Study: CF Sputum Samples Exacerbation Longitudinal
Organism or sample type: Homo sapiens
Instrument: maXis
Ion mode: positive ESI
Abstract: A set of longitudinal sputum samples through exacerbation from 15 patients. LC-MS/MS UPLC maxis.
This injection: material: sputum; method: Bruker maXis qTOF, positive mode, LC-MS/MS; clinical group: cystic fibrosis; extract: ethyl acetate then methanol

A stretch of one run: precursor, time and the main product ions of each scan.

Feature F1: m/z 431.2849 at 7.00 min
DOMINANT: 311.297 / 429.323 / 431.283
MAJOR: 124.997 / 231.970 / 276.936 / 304.850 / 313.210 / 321.217 / 339.237

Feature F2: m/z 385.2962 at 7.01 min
DOMINANT: 385.298
MAJOR: 134.944 / 162.947 / 215.052 / 215.885 / 272.887 / 295.198 / 310.877 / 313.208 / 331.217

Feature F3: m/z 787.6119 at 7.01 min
DOMINANT: 184.075
MINOR: 185.081 / 265.161 / 601.526 / 603.531 / 605.437 / 662.200 / 669.276 / 784.599 / 787.621

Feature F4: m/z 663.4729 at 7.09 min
DOMINANT: 663.472
TRACE: 108.059 / 291.014 / 309.027 / 502.807 / 505.553 / 529.763 / 536.265 / 598.766 / 656.375

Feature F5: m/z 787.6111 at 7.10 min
DOMINANT: 184.075
MINOR: 146.985 / 185.080 / 601.519 / 603.519 / 604.550 / 762.118 / 784.593 / 785.585 / 787.612

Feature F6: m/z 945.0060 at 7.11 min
DOMINANT: 175.190 / 339.297 / 635.842 / 677.798 / 716.799 / 786.802 / 797.725 / 805.857 / 878.720 / 927.331

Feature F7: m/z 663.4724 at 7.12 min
DOMINANT: 663.470
MAJOR: 370.785
MINOR: 355.213 / 365.127 / 460.877 / 473.329 / 536.804 / 578.526 / 607.378 / 624.825

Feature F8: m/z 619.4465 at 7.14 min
DOMINANT: 619.444
MAJOR: 369.342
MINOR: 417.278 / 423.173 / 470.799 / 476.173 / 486.815 / 508.758 / 529.933 / 560.997

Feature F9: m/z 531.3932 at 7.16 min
DOMINANT: 531.393
TRACE: 104.109 / 153.001 / 248.187 / 325.323 / 329.908 / 395.487 / 403.802 / 440.442 / 488.248

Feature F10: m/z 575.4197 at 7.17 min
DOMINANT: 575.422
MINOR: 184.078 / 322.286 / 349.144 / 359.868 / 373.922 / 376.019 / 394.475 / 554.389 / 573.487

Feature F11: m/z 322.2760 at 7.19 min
DOMINANT: 123.044 / 135.006 / 173.131 / 218.899 / 242.924 / 244.932 / 246.951 / 259.049 / 290.895 / 311.934

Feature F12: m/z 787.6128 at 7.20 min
DOMINANT: 184.075
MINOR: 124.999 / 185.081 / 243.211 / 516.011 / 603.552 / 605.552 / 631.734 / 783.584 / 787.606

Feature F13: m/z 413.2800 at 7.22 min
DOMINANT: 339.222 / 388.895
MAJOR: 302.156 / 313.210 / 314.918 / 319.200 / 321.210 / 358.260 / 368.073 / 370.890

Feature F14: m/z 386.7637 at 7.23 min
DOMINANT: 245.144 / 252.151 / 255.035 / 260.917 / 266.144 / 313.215 / 350.365 / 354.239 / 355.761 / 373.230

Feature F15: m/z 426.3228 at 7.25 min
DOMINANT: 240.035 / 321.204 / 331.224 / 339.227 / 345.216 / 363.221 / 375.880 / 376.865 / 403.874 / 426.325

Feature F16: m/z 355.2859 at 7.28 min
DOMINANT: 273.852 / 355.284
MAJOR: 194.905 / 200.995 / 223.909 / 258.881 / 276.895 / 281.890 / 303.070 / 319.889

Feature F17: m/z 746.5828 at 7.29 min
DOMINANT: 184.075
MAJOR: 132.995 / 185.091 / 543.989 / 605.551 / 605.580 / 654.765 / 744.601
MINOR: 564.541 / 744.546

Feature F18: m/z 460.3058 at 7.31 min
DOMINANT: 460.309
MAJOR: 181.052 / 299.901 / 331.240 / 339.228 / 376.903 / 422.806 / 441.826 / 443.220 / 458.426

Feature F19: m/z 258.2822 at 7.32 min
DOMINANT: 200.929 / 234.943 / 236.946
MAJOR: 144.912 / 158.928 / 178.937 / 215.070 / 216.933 / 222.939 / 245.119

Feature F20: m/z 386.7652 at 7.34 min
DOMINANT: 184.077 / 210.974 / 261.055 / 297.899 / 299.905 / 316.910 / 325.183 / 331.220 / 355.243 / 355.753

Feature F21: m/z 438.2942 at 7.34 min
DOMINANT: 438.294
MAJOR: 292.796 / 322.354 / 326.196 / 337.187 / 338.912 / 339.392 / 368.975 / 392.887 / 418.324

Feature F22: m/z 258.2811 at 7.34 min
DOMINANT: 198.923 / 200.925 / 218.938
MAJOR: 150.948 / 164.983 / 165.008 / 173.099 / 180.150 / 216.935 / 230.942

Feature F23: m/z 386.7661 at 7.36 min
DOMINANT: 176.110 / 273.891 / 296.204 / 314.227 / 314.844 / 331.224
MAJOR: 297.099 / 298.218 / 306.921 / 360.680

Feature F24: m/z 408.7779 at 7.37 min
DOMINANT: 295.194 / 313.208 / 331.220
MAJOR: 102.069 / 184.080 / 319.199 / 359.249 / 368.890 / 370.879 / 407.265

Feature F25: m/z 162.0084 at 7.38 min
DOMINANT: 135.107
MAJOR: 104.008 / 106.964 / 118.062 / 128.986 / 132.944 / 133.983 / 134.097 / 136.943 / 148.111

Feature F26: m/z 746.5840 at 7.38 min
DOMINANT: 184.075
MAJOR: 605.555
MINOR: 133.089 / 185.077 / 200.947 / 201.956 / 221.116 / 339.294 / 537.814 / 607.549

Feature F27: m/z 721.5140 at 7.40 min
DOMINANT: 721.515
MAJOR: 184.075
MINOR: 185.083 / 493.358 / 505.307 / 505.826 / 591.711 / 609.734 / 690.641 / 718.463

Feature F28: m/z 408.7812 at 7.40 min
DOMINANT: 268.154 / 295.195 / 313.214 / 331.222 / 339.224
MAJOR: 181.030 / 184.077 / 279.224 / 296.201 / 302.886

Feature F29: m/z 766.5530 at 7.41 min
DOMINANT: 184.076
MAJOR: 104.106 / 125.001 / 185.072 / 186.086 / 504.350 / 623.761 / 627.728 / 668.062 / 707.507

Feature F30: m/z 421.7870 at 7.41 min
DOMINANT: 313.208 / 321.216 / 339.225
MAJOR: 172.145 / 266.258 / 337.207 / 345.208 / 357.235 / 360.869 / 367.249

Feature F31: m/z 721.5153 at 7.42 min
DOMINANT: 721.514
MAJOR: 184.077
MINOR: 146.985 / 408.780 / 425.346 / 428.854 / 509.984 / 571.810 / 592.748 / 600.769

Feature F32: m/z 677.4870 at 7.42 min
DOMINANT: 677.486
MINOR: 133.087 / 184.074 / 338.835 / 386.867 / 426.821 / 512.878 / 547.546 / 577.631 / 635.998

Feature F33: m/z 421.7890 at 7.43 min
DOMINANT: 339.223
MAJOR: 282.204 / 295.203 / 313.203 / 321.212
MINOR: 248.903 / 272.989 / 302.686 / 357.235 / 379.365

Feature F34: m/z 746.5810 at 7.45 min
DOMINANT: 184.075
MAJOR: 605.563 / 606.562 / 744.596
MINOR: 307.315 / 565.749 / 626.258 / 634.754 / 677.470 / 677.514

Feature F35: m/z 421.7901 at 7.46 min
DOMINANT: 321.212 / 339.223
MAJOR: 272.160 / 295.190 / 313.209 / 331.219 / 340.226 / 357.233 / 389.871 / 419.224

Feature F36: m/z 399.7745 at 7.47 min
DOMINANT: 321.212 / 339.227
MAJOR: 193.023 / 313.210 / 322.218 / 331.219 / 332.221 / 337.207 / 340.230 / 357.233

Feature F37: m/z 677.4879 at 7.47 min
DOMINANT: 677.489
MINOR: 168.067 / 321.136 / 341.162 / 415.009 / 493.805 / 545.782 / 593.790 / 610.737 / 674.559

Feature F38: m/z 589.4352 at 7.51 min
DOMINANT: 589.436
TRACE: 197.087 / 239.080 / 247.248 / 301.112 / 335.214 / 348.850 / 421.255 / 440.756 / 470.890

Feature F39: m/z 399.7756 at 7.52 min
DOMINANT: 321.214 / 339.225 / 357.232
MAJOR: 295.203 / 313.210 / 354.898
MINOR: 188.928 / 326.206 / 331.220 / 335.911

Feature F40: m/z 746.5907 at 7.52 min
DOMINANT: 184.076 / 605.555
MAJOR: 308.296 / 364.265 / 530.808 / 533.112 / 606.565 / 746.582
MINOR: 135.008 / 346.879

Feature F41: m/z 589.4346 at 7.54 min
DOMINANT: 589.433
MINOR: 104.105 / 155.040 / 184.082 / 199.061 / 255.127 / 314.205 / 386.840 / 522.837 / 531.303

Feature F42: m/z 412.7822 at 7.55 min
DOMINANT: 295.198 / 313.207 / 321.214 / 331.216 / 339.222 / 357.237
MAJOR: 322.218 / 340.224 / 353.269 / 370.895

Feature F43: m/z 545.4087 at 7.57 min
DOMINANT: 545.408
MINOR: 258.963 / 297.106 / 344.892 / 449.464 / 466.800 / 484.767 / 494.198 / 507.502 / 543.323

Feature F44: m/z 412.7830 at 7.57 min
DOMINANT: 321.212 / 338.220 / 339.222 / 357.235
MAJOR: 164.023 / 189.017 / 313.207 / 333.246 / 341.245 / 388.892

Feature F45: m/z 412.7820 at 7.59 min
DOMINANT: 339.227
MAJOR: 321.212 / 331.215 / 336.199 / 340.229 / 346.876 / 357.239 / 370.886 / 372.894 / 380.284

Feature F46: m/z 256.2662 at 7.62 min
DOMINANT: 110.975 / 131.003 / 135.050 / 149.945 / 216.935
MAJOR: 112.995 / 116.936 / 135.935 / 167.026 / 194.908

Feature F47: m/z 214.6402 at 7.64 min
DOMINANT: 112.990 / 131.004 / 133.064 / 149.015 / 163.990 / 179.046
MAJOR: 126.038 / 128.984 / 146.999 / 183.014

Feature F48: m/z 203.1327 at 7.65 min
DOMINANT: 131.002
MAJOR: 94.020 / 95.087 / 98.976 / 112.991 / 148.104 / 149.013 / 152.955 / 159.105 / 178.990

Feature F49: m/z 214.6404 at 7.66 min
DOMINANT: 131.003
MAJOR: 98.978 / 114.988 / 125.989 / 126.969 / 129.095 / 146.859 / 174.125 / 174.976 / 188.147

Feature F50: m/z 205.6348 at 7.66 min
DOMINANT: 131.003
MAJOR: 98.977 / 112.992 / 149.015
MINOR: 103.020 / 133.008 / 137.135 / 153.022 / 180.990 / 183.955

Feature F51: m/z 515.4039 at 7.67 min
DOMINANT: 350.263
MAJOR: 350.764 / 351.264
MINOR: 231.159 / 347.706 / 349.222 / 352.761 / 353.273 / 359.261 / 457.972

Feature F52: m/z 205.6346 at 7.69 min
DOMINANT: 131.001
MAJOR: 97.967 / 98.976 / 112.990 / 115.961 / 128.036 / 132.993 / 133.036 / 134.099 / 184.974

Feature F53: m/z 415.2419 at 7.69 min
DOMINANT: 313.209 / 321.214 / 331.215 / 339.225
MAJOR: 112.993 / 125.003 / 181.025 / 295.201 / 314.214 / 413.322

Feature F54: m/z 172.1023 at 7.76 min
DOMINANT: 116.929
MAJOR: 110.976 / 115.974 / 119.016 / 132.003 / 138.048 / 143.003 / 150.019 / 156.966
MINOR: 105.068

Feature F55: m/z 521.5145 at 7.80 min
DOMINANT: 339.223 / 351.185 / 435.486 / 442.487 / 451.494 / 455.171 / 498.512 / 502.366 / 507.507
MAJOR: 460.258

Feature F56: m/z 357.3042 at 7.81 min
DOMINANT: 131.012 / 319.196 / 337.207
MAJOR: 121.100 / 125.092 / 184.104 / 197.859 / 223.915 / 267.929 / 321.218

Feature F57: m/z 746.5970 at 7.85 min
DOMINANT: 184.076
MAJOR: 605.554 / 606.567
MINOR: 184.113 / 185.076 / 341.305 / 385.276 / 564.543 / 604.752 / 607.560

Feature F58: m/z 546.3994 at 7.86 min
DOMINANT: 98.982 / 374.383
MAJOR: 119.089 / 129.052 / 191.194 / 219.013 / 241.032 / 325.980 / 392.390 / 480.312

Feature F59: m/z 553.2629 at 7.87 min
DOMINANT: 553.263
MINOR: 127.038 / 150.158 / 339.228 / 414.802 / 418.858 / 419.197 / 422.883 / 451.513 / 478.331

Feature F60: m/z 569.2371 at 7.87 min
DOMINANT: 569.235
MAJOR: 525.343
MINOR: 325.240 / 339.990 / 460.804 / 481.294 / 516.323 / 519.017 / 526.353 / 533.374
